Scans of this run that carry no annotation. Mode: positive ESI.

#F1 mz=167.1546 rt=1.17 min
{"peaks": [[84.9599, 1.00], [102.9704, 0.23], [105.9632, 0.03], [109.0651, 0.03], [120.9811, 0.14], [125.9866, 0.05], [128.0196, 0.03], [143.9972, 0.09], [146.0303, 0.02], [167.1546, 0.20]]}

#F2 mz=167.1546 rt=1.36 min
{"peaks": [[84.9599, 1.00], [102.9704, 0.23], [109.0651, 0.03], [120.9811, 0.14], [125.9866, 0.07], [128.0196, 0.03], [143.9971, 0.10], [167.1545, 0.21]]}

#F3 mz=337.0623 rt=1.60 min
{"peaks": [[132.0036, 0.16], [138.0530, 0.07], [175.0458, 0.05], [197.0771, 0.10], [203.0773, 0.14], [204.0248, 0.31], [215.0874, 0.11], [221.0880, 0.08], [233.0513, 0.05], [265.0651, 0.05], [267.0457, 0.12], [279.0562, 0.14], [317.0562, 0.13], [337.0626, 1.00]]}

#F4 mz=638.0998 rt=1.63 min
{"peaks": [[87.9465, 0.04], [91.8920, 0.05], [132.0659, 0.34], [160.0607, 1.00], [160.1514, 0.04], [161.0639, 0.04], [247.0923, 0.05], [260.0320, 0.04], [293.0980, 0.69], [294.1015, 0.06], [335.6648, 0.04], [450.0479, 0.04], [465.2660, 0.04], [543.5049, 0.04]]}

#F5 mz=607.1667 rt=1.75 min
{"peaks": [[94.9117, 0.04], [101.0799, 0.04], [160.0609, 0.15], [185.8301, 0.04], [201.8075, 0.04], [293.0983, 0.09], [315.0668, 0.34], [315.0822, 1.00], [316.0697, 0.12], [316.0859, 0.08], [453.2799, 0.05], [523.0833, 0.05], [580.2988, 0.04], [590.1358, 0.04]]}

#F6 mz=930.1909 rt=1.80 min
{"peaks": [[132.0658, 0.19], [133.8288, 0.03], [160.0606, 0.87], [247.0923, 0.06], [259.1869, 0.03], [271.7606, 0.03], [293.0980, 1.00], [294.1014, 0.15], [362.1302, 0.03], [385.3454, 0.03], [477.0226, 0.03], [500.5618, 0.03], [518.9655, 0.03], [525.9520, 0.03]]}

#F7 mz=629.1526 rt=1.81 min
{"peaks": [[91.8904, 0.04], [132.0036, 0.02], [132.0660, 0.02], [160.0605, 0.11], [204.0245, 0.08], [247.0672, 0.02], [279.0566, 0.03], [293.0983, 0.10], [315.0801, 0.17], [316.0844, 0.03], [337.0624, 1.00], [338.0661, 0.10]]}

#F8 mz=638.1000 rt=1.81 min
{"peaks": [[88.0394, 0.03], [132.0659, 0.29], [133.0695, 0.02], [160.0606, 1.00], [161.0640, 0.07], [293.0981, 0.56], [294.1020, 0.05], [347.0178, 0.03]]}

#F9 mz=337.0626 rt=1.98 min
{"peaks": [[132.0036, 0.10], [138.0532, 0.04], [175.0459, 0.08], [178.0089, 0.05], [203.0771, 0.15], [204.0247, 0.22], [215.0869, 0.07], [221.0879, 0.04], [247.0666, 0.08], [267.0462, 0.04], [279.0568, 0.13], [289.0613, 0.10], [317.0560, 0.33], [337.0627, 1.00]]}

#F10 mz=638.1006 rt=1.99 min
{"peaks": [[91.8907, 0.03], [132.0659, 0.34], [160.0606, 1.00], [161.0639, 0.08], [247.0926, 0.05], [293.0981, 0.72], [294.1018, 0.09], [347.0175, 0.04]]}

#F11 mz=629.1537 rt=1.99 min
{"peaks": [[132.0036, 0.03], [132.0659, 0.03], [160.0604, 0.10], [203.0776, 0.03], [204.0247, 0.08], [221.0874, 0.02], [233.0503, 0.02], [279.0562, 0.04], [293.0991, 0.04], [315.0802, 0.19], [337.0624, 1.00], [338.0658, 0.12]]}

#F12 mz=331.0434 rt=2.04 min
{"peaks": [[56.9653, 0.32], [125.1077, 0.14], [164.0231, 0.12], [181.0654, 0.11], [199.0760, 0.27], [217.0862, 0.12], [225.0549, 0.59], [243.0655, 0.71], [261.0760, 0.16], [269.0446, 0.31], [287.0553, 1.00], [288.0593, 0.11], [305.0662, 0.40], [331.0472, 0.40]]}

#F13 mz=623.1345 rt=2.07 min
{"peaks": [[152.0494, 0.04], [201.0555, 0.03], [225.0549, 0.13], [229.0967, 0.04], [243.0657, 0.22], [255.8276, 0.03], [261.0756, 0.08], [269.0449, 0.13], [287.0552, 0.43], [305.0655, 0.16], [331.0451, 1.00], [332.0483, 0.13], [349.0556, 0.05], [358.7150, 0.04]]}

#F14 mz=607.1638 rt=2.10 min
{"peaks": [[78.9806, 0.03], [96.9447, 0.03], [127.1617, 0.03], [132.0659, 0.06], [160.0607, 0.12], [185.8966, 0.04], [293.0977, 0.13], [315.0667, 0.42], [315.0804, 1.00], [316.0689, 0.10], [316.0852, 0.16], [340.8730, 0.03], [471.1025, 0.04]]}

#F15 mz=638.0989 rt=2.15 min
{"peaks": [[114.0551, 0.02], [132.0659, 0.33], [160.0606, 1.00], [161.0639, 0.08], [247.0927, 0.04], [293.0982, 0.64], [294.1015, 0.09], [347.0170, 0.06]]}

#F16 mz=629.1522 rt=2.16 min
{"peaks": [[132.0659, 0.04], [160.0605, 0.09], [203.0768, 0.03], [204.0247, 0.07], [233.0513, 0.03], [279.0563, 0.02], [293.0979, 0.08], [315.0800, 0.20], [316.0835, 0.03], [337.0623, 1.00], [337.0836, 0.02], [338.0656, 0.14]]}

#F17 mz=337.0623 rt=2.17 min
{"peaks": [[132.0037, 0.15], [138.0532, 0.06], [146.0194, 0.06], [175.0461, 0.07], [203.0773, 0.13], [204.0248, 0.22], [215.0878, 0.06], [233.0513, 0.06], [247.0668, 0.07], [267.0464, 0.05], [279.0566, 0.18], [289.0613, 0.08], [317.0563, 0.31], [337.0629, 1.00]]}

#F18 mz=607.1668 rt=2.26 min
{"peaks": [[103.9061, 0.03], [134.9630, 0.04], [160.0608, 0.11], [182.0422, 0.05], [183.9053, 0.04], [184.9572, 0.04], [255.0456, 0.04], [293.0986, 0.09], [315.0667, 0.34], [315.0823, 1.00], [316.0689, 0.10], [316.0845, 0.12], [338.1081, 0.04], [364.0139, 0.04]]}

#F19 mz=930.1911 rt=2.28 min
{"peaks": [[132.0659, 0.21], [160.0606, 0.89], [161.0639, 0.07], [173.0976, 0.05], [234.2214, 0.06], [293.0980, 1.00], [294.1013, 0.09], [454.4408, 0.05], [542.8939, 0.06], [588.3122, 0.05], [626.9774, 0.06], [697.4257, 0.06], [766.9686, 0.06], [775.7117, 0.08]]}

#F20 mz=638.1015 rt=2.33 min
{"peaks": [[86.0602, 0.02], [114.0552, 0.03], [132.0659, 0.31], [133.0693, 0.03], [160.0606, 1.00], [161.0642, 0.06], [247.0934, 0.04], [293.0980, 0.70], [294.1012, 0.08], [347.0168, 0.07]]}

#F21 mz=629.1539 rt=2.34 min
{"peaks": [[132.0039, 0.02], [132.0662, 0.02], [160.0608, 0.11], [175.0459, 0.02], [204.0249, 0.06], [279.0571, 0.04], [293.0990, 0.04], [315.0803, 0.17], [337.0625, 1.00], [338.0667, 0.11]]}

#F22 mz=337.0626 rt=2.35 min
{"peaks": [[132.0035, 0.13], [138.0530, 0.07], [146.0194, 0.04], [203.0772, 0.12], [204.0248, 0.29], [215.0875, 0.06], [217.0563, 0.07], [221.0876, 0.05], [265.0651, 0.05], [267.0459, 0.05], [279.0567, 0.18], [289.0616, 0.06], [317.0563, 0.31], [337.0627, 1.00]]}

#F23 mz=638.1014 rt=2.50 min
{"peaks": [[114.0553, 0.03], [132.0660, 0.23], [140.0369, 0.02], [160.0606, 1.00], [161.0643, 0.08], [247.0924, 0.04], [293.0980, 0.66], [294.1022, 0.08], [303.0288, 0.02], [347.0188, 0.06], [450.2366, 0.02], [562.2764, 0.02], [562.4216, 0.02], [578.6422, 0.02]]}

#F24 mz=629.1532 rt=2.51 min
{"peaks": [[132.0659, 0.03], [160.0608, 0.08], [203.0773, 0.03], [204.0250, 0.07], [233.0508, 0.02], [247.0670, 0.02], [279.0567, 0.05], [293.0981, 0.07], [315.0800, 0.18], [337.0624, 1.00], [338.0666, 0.11]]}

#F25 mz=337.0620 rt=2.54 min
{"peaks": [[132.0036, 0.14], [138.0531, 0.07], [197.0773, 0.05], [203.0772, 0.11], [204.0249, 0.26], [215.0872, 0.06], [217.0563, 0.06], [233.0514, 0.04], [247.0672, 0.05], [267.0457, 0.04], [279.0566, 0.15], [289.0619, 0.05], [317.0563, 0.25], [337.0627, 1.00]]}

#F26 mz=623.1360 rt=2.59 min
{"peaks": [[174.9553, 0.05], [196.0953, 0.04], [199.0767, 0.05], [225.0555, 0.13], [237.2576, 0.04], [243.0657, 0.21], [261.0781, 0.04], [269.0455, 0.12], [287.0552, 0.42], [305.0667, 0.18], [331.0453, 1.00], [332.0499, 0.13], [349.0562, 0.10], [350.0591, 0.05]]}

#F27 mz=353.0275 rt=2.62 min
{"peaks": [[96.9577, 0.14], [134.9978, 0.08], [167.9953, 0.09], [183.9900, 0.08], [186.0055, 0.14], [251.0082, 0.10], [265.0471, 0.21], [267.0454, 0.11], [293.0249, 0.09], [309.0371, 0.20], [317.0566, 0.23], [319.3694, 0.08], [337.0158, 0.12], [353.0266, 1.00]]}

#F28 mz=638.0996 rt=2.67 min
{"peaks": [[74.0605, 0.03], [114.0553, 0.03], [132.0659, 0.29], [133.0692, 0.03], [139.8338, 0.03], [160.0606, 1.00], [161.0640, 0.04], [193.8984, 0.03], [247.0927, 0.04], [293.0981, 0.69], [294.1011, 0.07], [347.0172, 0.09], [465.7097, 0.03], [572.7754, 0.03]]}

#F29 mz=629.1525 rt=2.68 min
{"peaks": [[160.0605, 0.06], [203.0779, 0.03], [204.0246, 0.05], [247.0669, 0.02], [279.0572, 0.04], [293.0981, 0.02], [315.0800, 0.18], [337.0624, 1.00], [338.0659, 0.11]]}

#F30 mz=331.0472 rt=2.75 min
{"peaks": [[56.9653, 0.27], [125.1077, 0.10], [164.0230, 0.07], [181.0651, 0.10], [199.0760, 0.24], [225.0548, 0.52], [243.0654, 0.61], [261.0763, 0.18], [266.0818, 0.09], [269.0443, 0.32], [287.0551, 1.00], [288.0580, 0.07], [305.0662, 0.34], [331.0459, 0.31]]}

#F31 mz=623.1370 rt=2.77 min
{"peaks": [[171.2189, 0.05], [191.9244, 0.06], [225.0543, 0.08], [240.2421, 0.06], [243.0655, 0.25], [261.0755, 0.06], [265.0709, 0.05], [269.0438, 0.10], [287.0551, 0.43], [288.0581, 0.09], [305.0663, 0.14], [331.0450, 1.00], [332.0487, 0.08], [349.0556, 0.09]]}

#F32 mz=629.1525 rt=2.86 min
{"peaks": [[91.8920, 0.03], [132.0036, 0.02], [132.0658, 0.03], [160.0607, 0.05], [203.0774, 0.03], [204.0250, 0.07], [217.0560, 0.02], [221.0875, 0.03], [247.0673, 0.02], [293.0983, 0.04], [315.0799, 0.17], [337.0624, 1.00], [338.0662, 0.12]]}

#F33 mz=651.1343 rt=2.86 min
{"peaks": [[56.9180, 0.02], [57.0370, 0.02], [257.0729, 0.03], [269.0486, 0.05], [287.0602, 0.04], [315.0800, 1.00], [316.0833, 0.13], [355.0117, 0.03], [359.0450, 0.32], [418.5009, 0.03], [605.7630, 0.03]]}

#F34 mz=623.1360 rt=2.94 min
{"peaks": [[170.0122, 0.06], [190.8978, 0.06], [225.0550, 0.13], [227.1186, 0.06], [243.0653, 0.13], [256.9004, 0.06], [269.0444, 0.16], [287.0551, 0.33], [288.0590, 0.08], [305.0654, 0.17], [327.1518, 0.06], [331.0448, 1.00], [332.0486, 0.21], [349.0560, 0.12]]}

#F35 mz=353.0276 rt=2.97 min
{"peaks": [[96.9575, 0.12], [134.9983, 0.09], [165.9792, 0.11], [167.9947, 0.10], [183.9895, 0.11], [215.0867, 0.09], [251.0089, 0.12], [265.0473, 0.23], [267.0458, 0.11], [309.0380, 0.21], [310.0394, 0.07], [317.0565, 0.18], [327.0486, 0.11], [353.0265, 1.00]]}

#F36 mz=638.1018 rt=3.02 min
{"peaks": [[51.9906, 0.03], [104.9982, 0.03], [132.0659, 0.26], [160.0606, 1.00], [161.0643, 0.05], [190.2145, 0.03], [230.8924, 0.03], [238.2961, 0.03], [250.9555, 0.04], [257.7189, 0.03], [291.7483, 0.03], [293.0981, 0.61], [294.1023, 0.08], [397.8994, 0.04]]}

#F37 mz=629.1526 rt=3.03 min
{"peaks": [[160.0605, 0.03], [203.0772, 0.02], [204.0246, 0.04], [247.0667, 0.02], [279.0564, 0.03], [315.0798, 0.20], [337.0622, 1.00], [337.0831, 0.02], [338.0656, 0.11]]}

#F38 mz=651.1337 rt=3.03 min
{"peaks": [[71.8871, 0.02], [91.8912, 0.04], [120.9756, 0.02], [182.0427, 0.03], [187.9275, 0.03], [199.9905, 0.03], [269.0477, 0.04], [300.7348, 0.03], [315.0802, 1.00], [316.0837, 0.11], [359.0448, 0.24], [360.0476, 0.04], [461.6665, 0.03], [639.2837, 0.03]]}

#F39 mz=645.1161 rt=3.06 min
{"peaks": [[152.8751, 0.06], [190.8407, 0.07], [215.1808, 0.07], [258.8323, 0.07], [283.8745, 0.07], [309.0366, 0.12], [351.8582, 0.06], [353.0259, 1.00], [354.0316, 0.12], [410.7495, 0.06], [412.2939, 0.07], [442.9354, 0.08], [533.9813, 0.07], [577.1106, 0.07]]}

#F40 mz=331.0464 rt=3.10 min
{"peaks": [[56.9653, 0.31], [125.1077, 0.09], [164.0233, 0.12], [181.0650, 0.11], [199.0759, 0.27], [225.0548, 0.64], [243.0653, 0.72], [244.0687, 0.12], [261.0758, 0.23], [266.0816, 0.10], [269.0447, 0.35], [287.0553, 1.00], [288.0583, 0.13], [305.0659, 0.38]]}

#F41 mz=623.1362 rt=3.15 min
{"peaks": [[67.0834, 0.07], [112.9816, 0.09], [121.9388, 0.09], [225.0548, 0.18], [243.0660, 0.25], [255.1743, 0.08], [269.0450, 0.11], [287.0553, 0.37], [305.0655, 0.18], [331.0449, 1.00], [332.0493, 0.09], [376.9807, 0.07], [455.4779, 0.08], [512.2421, 0.08]]}

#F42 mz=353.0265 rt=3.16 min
{"peaks": [[96.9575, 0.15], [134.9980, 0.09], [144.8155, 0.07], [151.0598, 0.08], [167.9952, 0.10], [183.9902, 0.10], [186.0054, 0.13], [224.0300, 0.24], [251.0092, 0.15], [265.0479, 0.21], [275.8360, 0.08], [309.0376, 0.22], [317.0573, 0.16], [353.0260, 1.00]]}

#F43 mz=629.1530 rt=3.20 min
{"peaks": [[160.0605, 0.03], [203.0774, 0.04], [204.0244, 0.06], [247.0670, 0.03], [279.0565, 0.04], [293.0984, 0.02], [315.0803, 0.17], [337.0624, 1.00], [338.0661, 0.13]]}

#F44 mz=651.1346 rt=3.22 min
{"peaks": [[91.8892, 0.03], [91.8918, 0.06], [107.1004, 0.02], [135.0377, 0.03], [163.8051, 0.02], [209.2282, 0.03], [269.0486, 0.06], [287.0599, 0.04], [315.0800, 1.00], [316.0836, 0.13], [359.0440, 0.30], [360.0470, 0.03], [367.9545, 0.03]]}

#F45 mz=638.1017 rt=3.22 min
{"peaks": [[128.0313, 0.04], [132.0659, 0.33], [138.8301, 0.04], [160.0606, 1.00], [286.8766, 0.05], [293.0981, 0.77], [294.1020, 0.06], [329.3184, 0.05], [347.0160, 0.10], [355.9214, 0.06], [405.9065, 0.05], [465.9723, 0.05], [495.3087, 0.05], [522.7365, 0.04]]}

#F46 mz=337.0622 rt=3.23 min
{"peaks": [[132.0035, 0.14], [138.0528, 0.06], [146.0193, 0.04], [175.0461, 0.04], [178.0089, 0.07], [203.0770, 0.14], [204.0247, 0.26], [217.0564, 0.04], [221.0867, 0.06], [247.0667, 0.07], [265.0645, 0.04], [279.0565, 0.16], [317.0563, 0.10], [337.0624, 1.00]]}

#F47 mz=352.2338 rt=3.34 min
{"peaks": [[96.9574, 0.56], [97.0649, 0.39], [99.0443, 0.41], [113.0598, 0.33], [131.0705, 0.45], [167.7959, 0.31], [173.0934, 0.32], [183.9898, 0.36], [186.0056, 0.84], [265.0473, 0.60], [281.0427, 0.39], [309.0374, 1.00], [317.0552, 0.50], [327.0483, 0.43]]}

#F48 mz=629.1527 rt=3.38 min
{"peaks": [[160.0605, 0.03], [203.0776, 0.03], [204.0249, 0.05], [279.0567, 0.04], [293.0977, 0.02], [315.0800, 0.17], [337.0623, 1.00], [338.0662, 0.13]]}

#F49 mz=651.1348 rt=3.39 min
{"peaks": [[182.0430, 0.03], [206.1568, 0.02], [246.0507, 0.03], [269.0489, 0.05], [301.0385, 0.03], [310.2599, 0.03], [315.0802, 1.00], [316.0840, 0.12], [334.9841, 0.02], [359.0451, 0.34], [360.0476, 0.04], [499.7935, 0.02], [502.9446, 0.02], [614.7350, 0.02]]}

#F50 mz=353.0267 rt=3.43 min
{"peaks": [[123.9819, 0.07], [134.9979, 0.12], [162.0553, 0.09], [165.9790, 0.09], [167.9947, 0.12], [183.9894, 0.06], [186.0052, 0.11], [251.0093, 0.13], [265.0477, 0.16], [290.8492, 0.06], [307.2266, 0.06], [309.0372, 0.15], [317.0568, 0.14], [353.0265, 1.00]]}

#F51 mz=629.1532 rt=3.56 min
{"peaks": [[132.0035, 0.02], [160.0607, 0.04], [204.0246, 0.06], [247.0669, 0.03], [315.0800, 0.20], [316.0821, 0.03], [337.0624, 1.00], [338.0657, 0.10]]}

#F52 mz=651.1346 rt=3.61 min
{"peaks": [[76.9733, 0.02], [89.0597, 0.03], [133.0865, 0.02], [203.0728, 0.02], [204.0256, 0.03], [269.0490, 0.06], [286.0136, 0.02], [287.0594, 0.05], [293.0985, 0.02], [303.1967, 0.02], [315.0801, 1.00], [316.0833, 0.12], [359.0448, 0.41], [360.0476, 0.04]]}

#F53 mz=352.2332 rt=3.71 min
{"peaks": [[80.9481, 0.39], [91.8900, 0.41], [96.9575, 0.94], [97.0649, 0.54], [113.0598, 0.46], [155.8594, 0.36], [165.9793, 0.49], [183.9903, 0.67], [186.0055, 0.54], [193.0868, 0.67], [239.0912, 0.60], [251.0081, 0.46], [265.0470, 1.00], [309.0376, 0.86]]}

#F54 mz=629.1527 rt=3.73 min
{"peaks": [[160.0608, 0.04], [203.0775, 0.04], [204.0247, 0.06], [279.0571, 0.02], [315.0801, 0.18], [316.0839, 0.03], [337.0624, 1.00], [338.0656, 0.11]]}

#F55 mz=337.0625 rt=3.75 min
{"peaks": [[132.0036, 0.14], [138.0529, 0.07], [146.0191, 0.05], [175.0458, 0.07], [178.0092, 0.04], [203.0772, 0.13], [204.0247, 0.26], [217.0562, 0.06], [221.0875, 0.03], [233.0505, 0.06], [247.0665, 0.06], [279.0565, 0.16], [317.0559, 0.07], [337.0625, 1.00]]}

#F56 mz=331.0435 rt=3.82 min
{"peaks": [[56.9654, 0.26], [125.1077, 0.08], [144.0336, 0.11], [181.0652, 0.08], [199.0763, 0.25], [225.0550, 0.53], [243.0654, 0.58], [266.0815, 0.18], [269.0444, 0.35], [287.0551, 1.00], [288.0589, 0.13], [305.0662, 0.33], [310.0714, 0.08], [331.0467, 0.34]]}

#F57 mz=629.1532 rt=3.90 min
{"peaks": [[132.0037, 0.02], [160.0606, 0.02], [203.0770, 0.02], [204.0248, 0.06], [217.0560, 0.02], [279.0567, 0.03], [315.0797, 0.17], [337.0622, 1.00], [338.0659, 0.10]]}

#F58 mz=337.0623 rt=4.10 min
{"peaks": [[132.0036, 0.13], [138.0529, 0.06], [146.0193, 0.04], [175.0458, 0.06], [178.0095, 0.05], [203.0772, 0.11], [204.0247, 0.27], [217.0560, 0.06], [221.0877, 0.05], [233.0513, 0.04], [265.0647, 0.05], [279.0565, 0.15], [317.0555, 0.06], [337.0625, 1.00]]}

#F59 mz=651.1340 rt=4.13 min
{"peaks": [[91.8919, 0.08], [172.8188, 0.03], [181.1915, 0.03], [198.9898, 0.03], [251.2427, 0.03], [291.2788, 0.04], [304.1247, 0.04], [315.0800, 1.00], [316.0832, 0.13], [359.0448, 0.41], [360.0485, 0.06], [401.1554, 0.03], [435.6844, 0.03], [625.7891, 0.03]]}

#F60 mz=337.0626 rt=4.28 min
{"peaks": [[132.0036, 0.14], [138.0530, 0.06], [175.0458, 0.07], [178.0092, 0.05], [203.0775, 0.10], [204.0247, 0.28], [217.0560, 0.05], [221.0878, 0.04], [233.0513, 0.04], [247.0669, 0.07], [265.0651, 0.04], [279.0565, 0.12], [317.0562, 0.04], [337.0626, 1.00]]}

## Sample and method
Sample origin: Rattus norvegicus
MS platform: Q Exactive
Sex: female
Title: Nicotine Feeding Response Metabolomics
